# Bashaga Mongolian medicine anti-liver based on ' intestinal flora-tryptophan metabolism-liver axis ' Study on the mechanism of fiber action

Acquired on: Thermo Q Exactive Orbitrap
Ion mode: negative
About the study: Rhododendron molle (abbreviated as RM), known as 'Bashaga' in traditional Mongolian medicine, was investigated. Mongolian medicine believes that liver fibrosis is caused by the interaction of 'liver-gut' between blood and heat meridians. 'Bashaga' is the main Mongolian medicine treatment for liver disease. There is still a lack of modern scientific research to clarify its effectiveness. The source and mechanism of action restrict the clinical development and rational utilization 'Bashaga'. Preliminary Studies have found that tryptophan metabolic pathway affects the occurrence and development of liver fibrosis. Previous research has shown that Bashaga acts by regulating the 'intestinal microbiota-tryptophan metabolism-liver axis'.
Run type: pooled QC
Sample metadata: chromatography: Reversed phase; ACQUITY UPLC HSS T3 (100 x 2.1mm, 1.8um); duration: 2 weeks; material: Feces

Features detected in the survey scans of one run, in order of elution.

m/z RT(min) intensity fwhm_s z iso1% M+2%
183.0325 1.50 9.5e4 6 - - -
159.0289 1.50 8.0e4 11 - - -
267.0182 1.50 7.5e4 21 - - -
268.0496 1.50 6.9e4 19 - - -
481.1678 1.54 2.9e5 9 - - -
182.0563 1.54 2.9e5 11 - - -
344.0834 1.54 2.8e5 15 - - -
173.0923 1.54 2.7e5 15 - - -
203.0668 1.54 2.6e5 23 - - -
210.0878 1.54 2.5e5 9 - - -
253.0929 1.54 2.5e5 11 - - -
247.0933 1.54 2.4e5 11 - - -
337.0781 1.54 1.9e5 11 - - -
681.2086 1.54 1.9e5 9 - - -
236.0231 1.54 1.8e5 11 - - -
200.0671 1.54 1.7e5 11 - - -
187.1080 1.54 1.7e5 11 - - -
606.0743 1.54 1.6e5 15 - - -
602.0786 1.54 1.6e5 9 - - -
191.0554 1.54 1.5e5 23 - - -
174.0763 1.54 1.5e5 9 - - -
223.1084 1.54 1.5e5 13 - - -
244.0938 1.54 1.4e5 9 - - -
171.0402 1.54 1.4e5 11 - - -
306.1129 1.54 1.3e5 9 - - -
193.0170 1.54 1.2e5 9 - - -
369.1045 1.54 1.2e5 13 - - -
288.1202 1.54 1.2e5 9 - - -
318.1306 1.54 1.2e5 9 - - -
621.1878 1.54 1.2e5 9 - - -
318.9996 1.54 1.2e5 11 - - -
617.1537 1.54 1.1e5 13 - - -
275.0885 1.54 9.6e4 7 - - -
590.1656 1.54 9.6e4 11 - - -
410.0152 1.54 9.0e4 11 - - -
243.0985 1.54 8.8e4 9 - - -
303.1199 1.54 8.8e4 9 - - -
144.0292 1.54 8.6e4 11 - - -
188.0921 1.54 8.5e4 13 - - -
203.1032 1.54 8.3e4 9 - - -
201.0875 1.54 7.9e4 13 - - -
325.1142 1.54 7.9e4 9 - - -
429.0342 1.54 7.3e4 15 - - -
623.1010 1.54 7.0e4 11 - - -
647.0721 1.54 6.3e4 17 - - -
825.2507 1.54 6.0e4 9 - - -
136.9903 1.54 6.0e4 11 - - -
117.0182 1.54 5.9e4 13 - - -
457.0163 1.54 5.9e4 15 - - -
285.1093 1.54 5.6e4 9 - - -
336.9869 1.54 5.3e4 15 - - -
420.1097 1.54 5.2e4 15 - - -
278.0453 1.54 5.1e4 15 - - -
476.1258 1.58 3.3e5 13 - - -
536.1469 1.58 3.0e5 13 - - -
338.1096 1.58 2.8e5 11 - - -
139.0502 1.58 2.5e5 9 - - -
728.2103 1.58 2.3e5 13 1 28 -
506.1361 1.58 1.4e5 13 - - -
603.1778 1.58 1.4e5 9 - - -
138.0662 1.58 1.2e5 9 - - -
591.0870 1.58 1.1e5 11 - - -
411.0234 1.58 1.1e5 15 - - -
366.1045 1.58 8.0e4 11 - - -
392.2405 1.58 5.6e4 9 - - -
292.1041 1.58 5.6e4 9 - - -
545.1718 1.58 5.5e4 13 - - -
112.9980 1.58 4.5e4 54 - - -
429.1250 1.61 4.3e5 11 - - -
591.1777 1.61 2.1e5 13 - - -
344.9474 1.61 1.6e5 11 - - -
301.9052 1.61 7.7e4 7 - - -
620.0764 1.61 4.9e4 9 - - -
241.8988 1.65 4.3e5 32 - - -
214.8796 1.65 3.7e5 30 - - -
187.8603 1.65 2.1e5 15 - - -
287.9263 1.65 2.1e5 15 - - -
141.8671 1.65 1.7e5 32 - - -
162.8382 1.65 1.7e5 24 - - -
189.8574 1.65 1.4e5 28 - - -
201.8015 1.65 1.3e5 34 - - -
168.8861 1.65 1.2e5 30 - - -
143.8641 1.65 1.2e5 30 - - -
257.8193 1.65 8.6e4 11 - - -
186.8969 1.65 8.5e4 28 - - -
255.8221 1.65 7.2e4 30 - - -
263.9130 1.65 6.2e4 9 - - -
323.9030 1.65 5.3e4 13 - - -
305.9181 1.65 4.4e4 11 - - -
116.9230 1.65 3.7e4 21 - - -
170.8833 1.65 3.4e4 28 - - -
209.9486 1.69 2.9e5 30 1 15 -
289.9233 1.69 1.1e5 13 - - -
157.9001 1.69 7.1e4 9 - - -
218.8761 1.69 6.6e4 26 - - -
163.9128 1.69 5.5e4 37 - - -
192.9583 1.69 4.0e4 24 - - -
200.8506 1.69 3.6e4 13 - - -
116.9310 1.69 3.6e4 9 - - -
169.9305 1.69 3.0e4 11 - - -
